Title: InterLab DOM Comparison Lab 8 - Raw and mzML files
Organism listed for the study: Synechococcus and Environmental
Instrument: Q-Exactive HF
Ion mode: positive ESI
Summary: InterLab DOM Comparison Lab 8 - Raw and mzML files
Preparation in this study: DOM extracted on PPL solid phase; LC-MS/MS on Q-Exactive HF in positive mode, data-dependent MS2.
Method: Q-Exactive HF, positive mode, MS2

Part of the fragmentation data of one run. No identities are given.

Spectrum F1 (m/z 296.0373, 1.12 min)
peaks <- data.frame(mz_values = c(167.9954, 176.0003, 194.0110, 195.9745, 213.9847, 217.8885, 217.9021, 231.9948, 249.9676, 250.0054, 254.9730, 255.0107, 272.9836, 273.0206),
  intensity_values = c(18, 6, 27, 3, 7, 8, 11, 100, 12, 92, 25, 39, 79, 21))

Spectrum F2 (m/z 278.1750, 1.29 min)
peaks <- data.frame(mz_values = c(55.9350, 90.9482, 107.8676, 127.1019, 131.9504, 144.9582, 149.9610, 159.0798, 169.9664, 173.9611, 174.1124, 185.9611, 186.0913, 187.9765, 191.7693, 199.9769, 203.9714, 213.9224, 213.9845, 214.0861, 220.8976, 220.9134, 220.9301, 220.9419, 220.9521, 220.9626, 231.9328, 231.9949, 245.9817, 246.1332, 250.0056, 255.0108, 260.1133, 273.0214, 278.1748),
  intensity_values = c(1, 1, 1, 1, 1, 1, 1, 1, 1, 2, 1, 2, 1, 2, 1, 2, 1, 2, 2, 1, 1, 3, 1, 2, 1, 1, 1, 24, 2, 1, 21, 4, 1, 2, 100))

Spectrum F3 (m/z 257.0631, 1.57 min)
peaks <- data.frame(mz_values = c(83.0498, 93.0701, 115.9644, 124.0393, 137.0598, 161.8269, 189.0904, 212.1185, 215.9105, 257.0630),
  intensity_values = c(2, 2, 2, 2, 2, 2, 2, 2, 3, 100))

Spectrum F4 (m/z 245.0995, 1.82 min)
peaks <- data.frame(mz_values = c(69.0706, 72.0814, 81.0705, 83.0861, 85.0289, 86.0968, 87.0445, 93.0705, 107.0860, 110.0604, 119.0857, 121.1016, 123.0680, 128.0707, 129.1020, 131.0856, 135.1170, 144.0657, 149.0963, 149.1326, 149.9612, 167.0816, 167.1433, 167.9716, 168.0657, 185.0927, 187.0267, 195.0769, 203.9360, 203.9720, 217.1338, 221.9820, 227.0815, 227.1033, 231.1596, 245.1000),
  intensity_values = c(2, 3, 2, 1, 1, 2, 2, 3, 2, 3, 2, 3, 1, 1, 2, 2, 3, 2, 4, 2, 3, 2, 2, 1, 2, 3, 2, 1, 2, 2, 4, 1, 2, 2, 3, 100))

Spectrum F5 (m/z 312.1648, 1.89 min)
peaks <- data.frame(mz_values = c(58.9059, 65.0055, 85.1110, 95.0775, 122.0987, 122.8436, 124.1118, 126.0552, 127.0389, 173.9028, 180.1020, 220.8949, 220.9143, 220.9295, 220.9407, 238.1437, 245.0650, 252.1222, 259.0808, 280.1170, 294.1694, 294.2058, 301.6884),
  intensity_values = c(28, 26, 31, 28, 27, 28, 29, 32, 58, 33, 32, 86, 97, 100, 96, 63, 85, 31, 87, 32, 57, 39, 40))

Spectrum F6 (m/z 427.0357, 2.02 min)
peaks <- data.frame(mz_values = c(140.0705, 197.0560, 198.0756, 212.0547, 213.0868, 220.8993, 220.9162, 220.9304, 220.9408, 223.0711, 223.1073, 225.0865, 226.0707, 237.0869, 239.1019, 241.1187, 244.0814, 251.1027, 253.1184, 257.0761, 269.1130, 271.1287, 283.1287, 285.1076, 299.1234, 300.1311, 427.0357),
  intensity_values = c(1, 1, 1, 2, 1, 1, 2, 1, 1, 1, 1, 1, 1, 1, 2, 2, 2, 1, 2, 1, 38, 17, 1, 4, 5, 2, 100))

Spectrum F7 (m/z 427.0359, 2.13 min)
peaks <- data.frame(mz_values = c(184.0603, 196.0969, 197.0558, 199.0715, 207.0760, 209.0915, 212.0549, 213.0872, 218.1077, 223.0709, 223.1072, 239.1022, 241.1176, 243.0973, 244.0819, 251.1024, 253.1181, 254.0901, 257.0772, 269.1131, 271.1288, 283.1289, 285.1082, 299.1235, 300.1317, 412.0117, 427.0357),
  intensity_values = c(1, 1, 1, 1, 1, 1, 2, 2, 8, 1, 1, 2, 2, 1, 2, 1, 2, 1, 1, 34, 16, 1, 3, 5, 2, 1, 100))

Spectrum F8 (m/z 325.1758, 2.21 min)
peaks <- data.frame(mz_values = c(86.0970, 97.0289, 120.0810, 124.0760, 136.0758, 140.0705, 153.1023, 168.0658, 176.0817, 190.1229, 208.1082, 208.1333, 212.0919, 218.1175, 220.9031, 220.9199, 220.9316, 220.9415, 235.1440, 247.1081, 247.1441, 250.1438, 261.1355, 265.1185, 275.1025, 278.1386, 279.1341, 289.1190, 293.1134, 293.1481, 307.0930, 307.1289, 307.1651, 308.1119, 308.1489, 325.1743),
  intensity_values = c(7, 4, 3, 6, 28, 4, 31, 3, 4, 4, 6, 3, 4, 16, 6, 4, 4, 4, 6, 6, 3, 6, 11, 4, 4, 33, 22, 6, 4, 3, 5, 25, 14, 5, 4, 100))

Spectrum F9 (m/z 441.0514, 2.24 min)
peaks <- data.frame(mz_values = c(86.0970, 93.9894, 126.0551, 166.0507, 186.0768, 191.0813, 198.0764, 211.0712, 223.1075, 226.0709, 227.1031, 233.0921, 237.0871, 237.1236, 239.1024, 240.0863, 241.1181, 251.1022, 253.1184, 254.1263, 255.1328, 258.0977, 265.1181, 267.1346, 268.1054, 269.3237, 271.0923, 283.1287, 285.1443, 297.1446, 299.1235, 313.1385, 314.1478, 423.1386, 426.0277, 441.0517),
  intensity_values = c(1, 1, 1, 1, 1, 1, 1, 1, 2, 2, 1, 1, 1, 1, 1, 1, 1, 2, 1, 1, 1, 2, 1, 2, 1, 1, 2, 30, 17, 1, 3, 5, 3, 1, 1, 100))

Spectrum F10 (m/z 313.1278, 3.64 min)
peaks <- data.frame(mz_values = c(83.0499, 109.0653, 119.0858, 121.0650, 147.0805, 151.0755, 161.0964, 175.0751, 189.0913, 193.0859, 203.0706, 203.1069, 217.0862, 221.0804, 221.0923, 222.1127, 231.1013, 235.0964, 239.1055, 241.1194, 249.1118, 250.1073, 253.1197, 263.1040, 263.1395, 267.0862, 267.1367, 268.1184, 277.1069, 281.1148, 295.0806, 295.0973, 295.1178, 295.1325, 296.1128, 313.1249),
  intensity_values = c(26, 26, 32, 25, 26, 29, 29, 43, 35, 31, 26, 35, 40, 35, 29, 27, 45, 62, 27, 25, 50, 34, 41, 26, 27, 28, 42, 29, 63, 56, 34, 31, 77, 32, 37, 100))

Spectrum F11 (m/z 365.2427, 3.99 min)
peaks <- data.frame(mz_values = c(164.0706, 185.0960, 199.1116, 213.0903, 215.1067, 220.1371, 227.1065, 229.1221, 231.1014, 241.0858, 241.1222, 243.1010, 245.0808, 245.1174, 255.1014, 259.0959, 259.1326, 269.1167, 273.1118, 273.1484, 283.1325, 287.0909, 287.1274, 301.1046, 301.1427, 305.1015, 319.1161, 319.1539, 329.1031, 329.1357, 333.1082, 333.1449, 347.1234, 347.1501, 347.2319, 365.2441),
  intensity_values = c(12, 7, 11, 11, 10, 16, 10, 7, 10, 9, 10, 8, 8, 8, 8, 7, 9, 7, 9, 8, 8, 9, 8, 12, 13, 8, 8, 9, 9, 14, 14, 22, 19, 21, 19, 100))

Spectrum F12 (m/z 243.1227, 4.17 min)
peaks <- data.frame(mz_values = c(79.0548, 95.0860, 99.0445, 105.0702, 107.0858, 109.0651, 111.0443, 119.0858, 123.0442, 123.0806, 125.0598, 133.1012, 137.0598, 137.0962, 143.0856, 147.0802, 153.0549, 161.0961, 165.0548, 165.0910, 179.1066, 183.0656, 183.0812, 183.1015, 189.0908, 193.0860, 197.0963, 197.1173, 197.1326, 207.1014, 215.1067, 220.9041, 220.9201, 225.0760, 225.1120, 243.1231),
  intensity_values = c(8, 6, 76, 7, 9, 15, 10, 25, 7, 12, 11, 10, 7, 17, 8, 12, 8, 30, 9, 19, 100, 10, 8, 23, 16, 8, 9, 12, 9, 30, 13, 7, 8, 8, 39, 17))

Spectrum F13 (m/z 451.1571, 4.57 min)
peaks <- data.frame(mz_values = c(185.0962, 217.0859, 243.1014, 253.0858, 253.1226, 271.0959, 283.0967, 285.1120, 299.0911, 313.1065, 323.1287, 327.0858, 327.1228, 337.1071, 341.1020, 341.1383, 355.1173, 355.1539, 359.1107, 359.1494, 369.1340, 369.1698, 373.0913, 373.1285, 387.1100, 387.1448, 391.1428, 397.1290, 405.1562, 415.1043, 415.1401, 419.1424, 433.1150, 433.1537, 433.1918, 451.1618),
  intensity_values = c(13, 12, 12, 12, 12, 11, 12, 12, 13, 12, 11, 12, 20, 13, 14, 15, 22, 11, 13, 13, 18, 11, 12, 24, 17, 25, 17, 11, 25, 12, 32, 24, 26, 45, 14, 100))

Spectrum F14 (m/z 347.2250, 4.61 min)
peaks <- data.frame(mz_values = c(81.0702, 95.0860, 119.0855, 123.0808, 140.1073, 141.0908, 157.1010, 158.1177, 159.1215, 176.1284, 177.1317, 183.1164, 187.1114, 197.0959, 199.1113, 201.0906, 213.0903, 216.7520, 216.7654, 227.1070, 229.1222, 241.0862, 241.1224, 255.1016, 255.1378, 259.0957, 273.1117, 283.1330, 287.0884, 287.1264, 301.1059, 301.1423, 329.0988, 329.1348, 329.2516, 347.2240),
  intensity_values = c(9, 10, 8, 11, 12, 9, 9, 26, 19, 16, 13, 8, 8, 9, 8, 8, 8, 20, 15, 14, 10, 13, 15, 12, 11, 8, 13, 14, 9, 11, 15, 23, 12, 17, 11, 100))

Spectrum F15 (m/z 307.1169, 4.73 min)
peaks <- data.frame(mz_values = c(119.0855, 145.1009, 152.0707, 157.1009, 159.0804, 159.1168, 173.0960, 177.0911, 187.0753, 191.1067, 201.0914, 201.1272, 203.1066, 205.0861, 215.0702, 215.1067, 217.1225, 219.1014, 220.9111, 229.0858, 229.1226, 233.0809, 233.1175, 243.1015, 243.1383, 247.0967, 247.1330, 261.1119, 261.1480, 271.1320, 275.1051, 275.1409, 289.1066, 289.1200, 289.1409, 307.1161),
  intensity_values = c(6, 8, 6, 7, 7, 6, 11, 6, 8, 6, 14, 6, 6, 6, 6, 14, 6, 10, 8, 10, 7, 7, 8, 10, 7, 15, 7, 16, 10, 7, 7, 9, 9, 6, 14, 100))

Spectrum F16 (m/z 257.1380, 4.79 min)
peaks <- data.frame(mz_values = c(101.0601, 107.0859, 109.0652, 111.0444, 111.0808, 113.0600, 123.0807, 133.1014, 137.0598, 137.0961, 147.1168, 151.0754, 151.1118, 161.0962, 165.0913, 175.1117, 179.0703, 179.1065, 183.1015, 193.0859, 193.1224, 197.0812, 197.0957, 197.1173, 203.1067, 207.0655, 211.0967, 211.1119, 211.1328, 220.9086, 221.1172, 225.0757, 229.1226, 239.0915, 239.1280, 257.1361),
  intensity_values = c(33, 8, 13, 31, 32, 42, 7, 9, 9, 7, 11, 10, 16, 8, 12, 20, 13, 9, 12, 8, 55, 10, 8, 8, 10, 8, 7, 8, 25, 11, 39, 15, 7, 11, 43, 100))

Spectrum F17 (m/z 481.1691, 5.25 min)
peaks <- data.frame(mz_values = c(109.0654, 201.0916, 213.0918, 225.0922, 239.1069, 267.1025, 281.1174, 283.0969, 293.1187, 297.1129, 311.1286, 317.1389, 325.1076, 329.1392, 339.1234, 343.1545, 353.1393, 357.1346, 371.1139, 371.1502, 385.1287, 389.1253, 403.1064, 403.1412, 413.1237, 417.1196, 417.1562, 421.1519, 431.1352, 435.1307, 435.1637, 445.1502, 445.1860, 463.1238, 463.1632, 481.1704),
  intensity_values = c(19, 21, 20, 21, 17, 23, 19, 17, 21, 22, 25, 18, 19, 20, 17, 18, 24, 30, 22, 18, 28, 23, 22, 50, 26, 32, 34, 26, 42, 19, 18, 28, 18, 24, 60, 100))

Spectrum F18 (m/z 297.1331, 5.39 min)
peaks <- data.frame(mz_values = c(107.0495, 111.0444, 117.0549, 135.0805, 139.0751, 149.0594, 149.0960, 151.0756, 159.0805, 163.0754, 167.0703, 173.0960, 177.0909, 187.0753, 191.0703, 191.1067, 195.1378, 201.0907, 205.0861, 205.1223, 217.9755, 219.0655, 219.1015, 223.0965, 233.0807, 233.1172, 237.0758, 237.1122, 247.0966, 251.0915, 251.1279, 261.1122, 265.1070, 279.1227, 279.1581, 297.1320),
  intensity_values = c(53, 15, 33, 17, 15, 15, 18, 15, 18, 27, 100, 23, 37, 17, 27, 38, 26, 17, 38, 24, 42, 16, 48, 23, 16, 36, 21, 40, 23, 21, 41, 23, 38, 62, 18, 91))

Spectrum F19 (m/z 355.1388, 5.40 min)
peaks <- data.frame(mz_values = c(109.0651, 173.0963, 175.0754, 187.1118, 189.0909, 191.1067, 203.1068, 215.1066, 217.0861, 219.1018, 221.0813, 231.1018, 233.1174, 235.0969, 245.0809, 245.1176, 249.0769, 249.0952, 249.1123, 259.0967, 259.1327, 263.0917, 263.1279, 277.1068, 281.1019, 281.1205, 291.1225, 295.1175, 305.1017, 309.1331, 319.1169, 319.1534, 323.1127, 337.1272, 337.1629, 355.1373),
  intensity_values = c(26, 34, 31, 27, 51, 28, 53, 29, 59, 29, 32, 62, 30, 41, 41, 31, 32, 42, 56, 59, 30, 49, 35, 93, 26, 56, 69, 62, 60, 50, 45, 33, 56, 84, 40, 100))

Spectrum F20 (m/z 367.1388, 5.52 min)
peaks <- data.frame(mz_values = c(187.0753, 189.0910, 201.0910, 203.1065, 205.0858, 215.1067, 217.1224, 219.1016, 229.0862, 229.1221, 243.1015, 243.1380, 245.1174, 247.0965, 257.1171, 261.1122, 271.0962, 271.1324, 275.0908, 275.1277, 285.1119, 289.1064, 289.1437, 303.1221, 303.1581, 307.1157, 317.1016, 317.1377, 321.1326, 321.1675, 331.1176, 331.1536, 335.1096, 349.1274, 349.1638, 367.1354),
  intensity_values = c(16, 16, 23, 18, 18, 27, 17, 20, 27, 23, 30, 16, 17, 21, 25, 29, 26, 21, 22, 29, 16, 39, 20, 32, 22, 26, 29, 20, 41, 19, 22, 25, 30, 53, 40, 100))

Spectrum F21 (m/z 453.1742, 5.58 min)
peaks <- data.frame(mz_values = c(220.9299, 229.0857, 241.1221, 255.1015, 257.1172, 269.1174, 285.1119, 287.1273, 297.1118, 301.1067, 311.1274, 315.1224, 325.1068, 329.1023, 329.1370, 339.1225, 343.1172, 347.1121, 357.1328, 361.1253, 371.1486, 375.1056, 375.1435, 389.1236, 389.1573, 393.1172, 403.1033, 403.1388, 407.1335, 407.1705, 417.1537, 421.1125, 421.1509, 435.1284, 435.1643, 453.1734),
  intensity_values = c(42, 23, 30, 37, 23, 26, 23, 23, 25, 28, 25, 34, 22, 22, 36, 23, 29, 23, 36, 31, 32, 36, 53, 37, 37, 23, 22, 40, 39, 23, 40, 28, 25, 21, 49, 100))

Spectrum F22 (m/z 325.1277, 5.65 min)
peaks <- data.frame(mz_values = c(99.0445, 133.1013, 137.0961, 159.0805, 161.0962, 163.0755, 177.0912, 179.1065, 187.0754, 191.1067, 201.0912, 205.0859, 205.1222, 215.0705, 216.1814, 216.1948, 219.1016, 229.0855, 233.0809, 233.1171, 247.0962, 247.1328, 251.0920, 261.1122, 261.1483, 265.1067, 275.0909, 275.1270, 279.1224, 289.1067, 289.1436, 293.1001, 307.1171, 307.1538, 307.1896, 325.1266),
  intensity_values = c(29, 23, 19, 20, 24, 21, 23, 20, 19, 24, 24, 32, 20, 18, 33, 18, 40, 21, 34, 28, 48, 26, 19, 33, 20, 45, 20, 18, 44, 20, 21, 33, 37, 42, 27, 100))

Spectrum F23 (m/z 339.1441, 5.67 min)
peaks <- data.frame(mz_values = c(109.0651, 119.0856, 159.0804, 173.0962, 177.0908, 187.0754, 187.1118, 191.1066, 201.0911, 203.1068, 205.0861, 205.1219, 215.1066, 217.1223, 219.1014, 229.0864, 229.1220, 233.0812, 233.1172, 243.1018, 247.0963, 247.1329, 261.1121, 265.1059, 275.0911, 275.1276, 279.0874, 279.1215, 289.1061, 293.1019, 293.1368, 303.1219, 307.1160, 321.1319, 321.1677, 339.1413),
  intensity_values = c(15, 18, 18, 28, 17, 16, 20, 21, 27, 15, 27, 19, 33, 17, 33, 21, 17, 23, 40, 33, 30, 23, 52, 18, 18, 28, 16, 47, 27, 16, 40, 21, 44, 46, 29, 100))

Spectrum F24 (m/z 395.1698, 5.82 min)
peaks <- data.frame(mz_values = c(187.1117, 211.1115, 215.1069, 220.9152, 227.1067, 229.1222, 243.1016, 243.1381, 257.0804, 257.1171, 261.1124, 271.0967, 271.1330, 275.1280, 285.1121, 289.1064, 289.1432, 299.1278, 303.1220, 303.1591, 317.1018, 317.1378, 331.1172, 331.1533, 335.1115, 335.1473, 345.0969, 345.1330, 349.1278, 349.1643, 359.1488, 363.1049, 363.1413, 377.1217, 377.1591, 395.1684),
  intensity_values = c(21, 22, 22, 23, 21, 30, 24, 23, 24, 31, 26, 25, 30, 27, 22, 26, 31, 30, 27, 20, 24, 38, 28, 36, 30, 26, 21, 30, 32, 36, 41, 22, 22, 26, 64, 100))

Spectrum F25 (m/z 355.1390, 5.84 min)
peaks <- data.frame(mz_values = c(161.0962, 173.0962, 175.0753, 177.0913, 189.0909, 191.1066, 203.0702, 203.1061, 217.0861, 217.1220, 221.1174, 231.1017, 235.0966, 245.0810, 245.1169, 249.1120, 259.0968, 259.1337, 263.0920, 263.1278, 273.1121, 277.1070, 277.1431, 281.1021, 291.0856, 291.1230, 291.1587, 295.1175, 305.1019, 305.1366, 309.1315, 319.1185, 319.1535, 323.1121, 337.1265, 355.1367),
  intensity_values = c(30, 36, 30, 29, 48, 33, 32, 36, 57, 34, 36, 68, 54, 39, 41, 54, 53, 35, 55, 36, 33, 100, 44, 33, 31, 62, 36, 62, 57, 36, 50, 35, 37, 80, 78, 88))

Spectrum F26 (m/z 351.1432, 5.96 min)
peaks <- data.frame(mz_values = c(185.0960, 187.1119, 189.0909, 199.1121, 203.1066, 213.0908, 215.1066, 215.7893, 215.8027, 217.0860, 217.1224, 227.1066, 231.1016, 231.1378, 241.1219, 245.0807, 245.1173, 255.1015, 259.0966, 259.1326, 273.1120, 273.1474, 277.1070, 277.1436, 287.1272, 287.1644, 291.1217, 301.1072, 305.1377, 305.1723, 315.1227, 315.1590, 319.1138, 333.1328, 333.1681, 351.1414),
  intensity_values = c(8, 9, 9, 10, 10, 10, 8, 19, 8, 12, 12, 13, 17, 8, 8, 7, 18, 9, 14, 12, 23, 8, 7, 7, 19, 10, 20, 10, 21, 8, 11, 9, 18, 25, 18, 100))

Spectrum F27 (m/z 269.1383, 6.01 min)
peaks <- data.frame(mz_values = c(93.0705, 95.0859, 107.0859, 113.0601, 121.0651, 121.1013, 123.0805, 135.0804, 135.1169, 149.0600, 149.0962, 163.0753, 163.1114, 165.0907, 167.0704, 177.0547, 177.0909, 181.0858, 191.0701, 191.1067, 195.1014, 205.0861, 205.1224, 209.0810, 209.0958, 209.1172, 219.1017, 219.1380, 223.1332, 233.1170, 237.0754, 237.1120, 241.1219, 251.0918, 251.1278, 269.1366),
  intensity_values = c(6, 7, 6, 5, 7, 7, 8, 7, 6, 6, 12, 12, 8, 6, 6, 10, 18, 6, 9, 27, 13, 15, 8, 13, 6, 24, 12, 9, 10, 7, 7, 38, 6, 6, 17, 100))

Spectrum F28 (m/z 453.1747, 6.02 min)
peaks <- data.frame(mz_values = c(213.0916, 229.1225, 255.1016, 255.1376, 259.0967, 269.1167, 271.1329, 283.0971, 283.1332, 287.1286, 297.1123, 301.1072, 301.1433, 311.1273, 315.1229, 329.1024, 329.1379, 339.1233, 343.1174, 357.1341, 361.1279, 375.1078, 375.1423, 389.1227, 389.1597, 393.1556, 403.1387, 407.1338, 407.1699, 417.1544, 417.1904, 421.1499, 435.1289, 435.1650, 435.2007, 453.1737),
  intensity_values = c(18, 17, 25, 19, 20, 29, 20, 30, 18, 19, 20, 22, 20, 23, 33, 20, 26, 19, 32, 35, 22, 17, 51, 25, 35, 23, 38, 20, 19, 29, 20, 29, 22, 48, 19, 100))

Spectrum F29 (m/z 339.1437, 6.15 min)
peaks <- data.frame(mz_values = c(159.0806, 161.0964, 173.0961, 175.1117, 177.0910, 187.0754, 187.1112, 189.0910, 191.1064, 201.0910, 205.0858, 205.1225, 215.1068, 217.1220, 219.1018, 229.0856, 229.1225, 233.0809, 233.1171, 243.1011, 243.1382, 247.0964, 247.1323, 261.1120, 261.1483, 265.1059, 275.0905, 275.1278, 279.1213, 289.1066, 293.1371, 303.1586, 307.1152, 321.1326, 321.1685, 339.1409),
  intensity_values = c(17, 16, 33, 19, 20, 18, 17, 17, 28, 31, 23, 20, 27, 19, 35, 21, 16, 16, 45, 20, 17, 38, 19, 47, 17, 21, 19, 24, 45, 26, 42, 22, 33, 45, 33, 100))

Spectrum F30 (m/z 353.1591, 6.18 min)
peaks <- data.frame(mz_values = c(159.1166, 173.0960, 177.0911, 187.0753, 187.1117, 201.0914, 205.0860, 205.1223, 215.1068, 218.7973, 219.1016, 229.0859, 229.1223, 233.0813, 233.1173, 243.1018, 247.0962, 247.1333, 257.1176, 261.1123, 275.0915, 275.1278, 279.1228, 289.1069, 289.1434, 293.1010, 293.1383, 303.1228, 307.1171, 307.1530, 317.1388, 321.0965, 321.1319, 335.1120, 335.1480, 353.1571),
  intensity_values = c(19, 27, 22, 19, 22, 22, 23, 23, 38, 32, 24, 21, 36, 21, 35, 30, 27, 35, 24, 37, 28, 55, 21, 28, 34, 23, 34, 34, 23, 42, 31, 24, 36, 24, 63, 100))

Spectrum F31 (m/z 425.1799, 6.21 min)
peaks <- data.frame(mz_values = c(217.1224, 241.1224, 243.1020, 245.0811, 245.1177, 255.1015, 259.0967, 259.1323, 269.1178, 273.1118, 287.1283, 301.1071, 301.1428, 305.1382, 315.1223, 319.1168, 329.1377, 333.1328, 347.1108, 347.1482, 351.1441, 357.1332, 361.1272, 361.1638, 365.1226, 365.1580, 375.1084, 375.1434, 379.1385, 379.1751, 389.1597, 393.1167, 393.1537, 407.1336, 407.1700, 425.1782),
  intensity_values = c(40, 51, 36, 40, 35, 35, 43, 37, 51, 45, 51, 59, 55, 37, 61, 37, 56, 64, 49, 67, 35, 45, 45, 70, 47, 43, 40, 65, 60, 41, 58, 53, 49, 84, 100, 93))

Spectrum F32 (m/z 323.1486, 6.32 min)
peaks <- data.frame(mz_values = c(151.0753, 157.1012, 159.0804, 161.0957, 173.0962, 175.0755, 175.1118, 189.0910, 189.1272, 199.1120, 203.0699, 203.1067, 217.0860, 217.1222, 218.0233, 218.0369, 227.1068, 231.1014, 231.1377, 235.1328, 245.0810, 245.1170, 249.1120, 259.0960, 259.1327, 263.0914, 263.1268, 273.1117, 277.1071, 277.1432, 287.1274, 291.1039, 291.1219, 305.1374, 305.1738, 323.1468),
  intensity_values = c(17, 14, 13, 15, 14, 15, 16, 20, 15, 13, 13, 28, 17, 31, 17, 13, 15, 24, 19, 40, 16, 39, 19, 12, 25, 24, 34, 18, 14, 33, 15, 20, 26, 38, 25, 100))

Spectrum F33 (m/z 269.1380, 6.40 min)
peaks <- data.frame(mz_values = c(107.0859, 109.0652, 111.0441, 115.0758, 121.0648, 121.1015, 123.0808, 131.0857, 135.0805, 145.1014, 149.0595, 149.0961, 153.0910, 159.0806, 163.0753, 163.1118, 173.0962, 177.0549, 177.0910, 181.0862, 191.1067, 195.1017, 205.0859, 205.1224, 209.0811, 209.1172, 215.2300, 215.2432, 219.1015, 223.1328, 233.1170, 237.0757, 237.1121, 241.1223, 251.1283, 269.1373),
  intensity_values = c(11, 8, 10, 9, 7, 14, 12, 9, 17, 8, 8, 26, 42, 11, 16, 15, 8, 10, 42, 9, 42, 17, 22, 11, 19, 67, 21, 24, 21, 15, 7, 9, 99, 8, 25, 100))

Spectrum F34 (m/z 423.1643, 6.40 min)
peaks <- data.frame(mz_values = c(185.0964, 201.0910, 211.1118, 220.9217, 231.1017, 239.1061, 241.1229, 243.1017, 257.1167, 271.0972, 271.1330, 285.1117, 285.1484, 289.1067, 299.1277, 303.1219, 313.1067, 317.1379, 327.1234, 327.1590, 331.1173, 331.1541, 341.1381, 345.1334, 345.1697, 359.1480, 359.1856, 363.1425, 373.1275, 377.1588, 387.1434, 391.1380, 405.1176, 405.1548, 405.1910, 423.1631),
  intensity_values = c(10, 10, 11, 18, 10, 11, 13, 10, 15, 14, 12, 19, 11, 11, 18, 15, 16, 16, 15, 13, 11, 13, 10, 28, 11, 17, 10, 19, 22, 18, 11, 19, 10, 23, 17, 100))

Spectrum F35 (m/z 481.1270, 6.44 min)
peaks <- data.frame(mz_values = c(67.0549, 71.0497, 79.0549, 81.0705, 89.0425, 91.0548, 93.0704, 95.0860, 105.0703, 107.0857, 109.0651, 117.0701, 119.0858, 121.1013, 131.0855, 133.1013, 135.0805, 143.0855, 145.1011, 149.0961, 159.1170, 171.1169, 220.9200, 220.9363, 287.2005, 297.1115, 311.1274, 315.1227, 385.1646, 389.1585, 403.1383, 417.1542, 431.1327, 431.1689, 435.1636, 481.1270),
  intensity_values = c(12, 10, 16, 18, 23, 14, 31, 17, 21, 12, 11, 12, 24, 12, 15, 17, 11, 13, 23, 10, 17, 11, 10, 15, 11, 10, 12, 10, 10, 11, 10, 10, 12, 10, 13, 100))

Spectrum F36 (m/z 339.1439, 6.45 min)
peaks <- data.frame(mz_values = c(145.1012, 159.0804, 161.0962, 173.0962, 175.1114, 177.0909, 187.1116, 189.0912, 191.1063, 201.0910, 205.0862, 205.1223, 215.1067, 217.1222, 219.1014, 229.0856, 233.1179, 243.1019, 247.0962, 247.1328, 261.1121, 261.1481, 275.0917, 275.1278, 275.1645, 279.1214, 289.1063, 289.1433, 293.1380, 303.1226, 303.1591, 307.1163, 307.1510, 321.1326, 321.1687, 339.1408),
  intensity_values = c(13, 16, 15, 22, 15, 14, 14, 13, 15, 27, 18, 15, 19, 15, 35, 17, 27, 19, 34, 21, 43, 13, 16, 21, 14, 42, 24, 17, 30, 17, 17, 38, 13, 32, 30, 100))

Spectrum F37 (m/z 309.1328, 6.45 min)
peaks <- data.frame(mz_values = c(109.0651, 119.0858, 121.1013, 147.0805, 157.1014, 159.1168, 161.0958, 175.0755, 175.1116, 187.1115, 189.0909, 203.1068, 203.1428, 216.0010, 216.0145, 217.0859, 217.1222, 221.1171, 231.1017, 231.1375, 235.0962, 245.1172, 245.1538, 249.0768, 249.1122, 249.1483, 259.0965, 259.1327, 263.1278, 263.1638, 273.1484, 277.1067, 277.1426, 291.1220, 291.1589, 309.1318),
  intensity_values = c(14, 10, 10, 11, 10, 13, 14, 16, 10, 11, 24, 22, 13, 19, 18, 18, 16, 14, 36, 19, 14, 15, 13, 10, 34, 17, 12, 12, 26, 13, 16, 28, 20, 27, 30, 100))

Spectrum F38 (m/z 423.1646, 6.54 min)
peaks <- data.frame(mz_values = c(215.1066, 216.7874, 216.8007, 231.1016, 239.1069, 253.1218, 257.1173, 267.1017, 271.0958, 271.1329, 281.1173, 285.1121, 285.1481, 299.1276, 303.1237, 313.1082, 313.1423, 317.1382, 327.1232, 327.1581, 331.1179, 345.1327, 345.1688, 349.1281, 359.1122, 359.1484, 363.1432, 373.1275, 377.1583, 387.1414, 387.1815, 391.1380, 391.1748, 405.1544, 405.1906, 423.1627),
  intensity_values = c(12, 17, 27, 11, 10, 11, 14, 11, 15, 15, 10, 18, 14, 15, 14, 13, 16, 15, 13, 13, 19, 26, 15, 11, 10, 14, 18, 22, 18, 14, 12, 21, 13, 32, 16, 100))

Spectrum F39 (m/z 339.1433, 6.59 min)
peaks <- data.frame(mz_values = c(149.0961, 159.0804, 159.1172, 161.0959, 173.0961, 177.0910, 187.1115, 191.1067, 201.0910, 203.1065, 205.0857, 205.1221, 215.1066, 217.1226, 219.1015, 229.0859, 233.0813, 233.1178, 243.1013, 243.1375, 247.0967, 247.1328, 261.1122, 261.1487, 265.1060, 275.1270, 279.1214, 289.1069, 289.1436, 293.1372, 293.1728, 303.1594, 307.1163, 321.1324, 321.1686, 339.1409),
  intensity_values = c(14, 22, 18, 14, 31, 19, 18, 26, 26, 15, 16, 19, 22, 16, 35, 20, 15, 35, 21, 14, 33, 18, 46, 19, 19, 20, 35, 20, 17, 29, 14, 20, 36, 28, 32, 100))

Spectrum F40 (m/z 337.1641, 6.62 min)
peaks <- data.frame(mz_values = c(145.1013, 171.1168, 173.0962, 177.0911, 185.0958, 189.0909, 199.1117, 203.1069, 213.1275, 217.0859, 217.1223, 220.9235, 231.1017, 231.1382, 241.1220, 245.0809, 245.1173, 245.1534, 249.1116, 259.0961, 259.1331, 263.1281, 273.1121, 273.1482, 277.1071, 277.1426, 287.1277, 291.1222, 291.1589, 301.1433, 305.1006, 305.1369, 319.1176, 319.1537, 319.1886, 337.1627),
  intensity_values = c(13, 14, 16, 14, 15, 20, 16, 18, 13, 25, 23, 13, 25, 24, 14, 18, 27, 18, 13, 24, 35, 15, 18, 22, 28, 26, 22, 22, 26, 20, 16, 20, 16, 48, 13, 100))
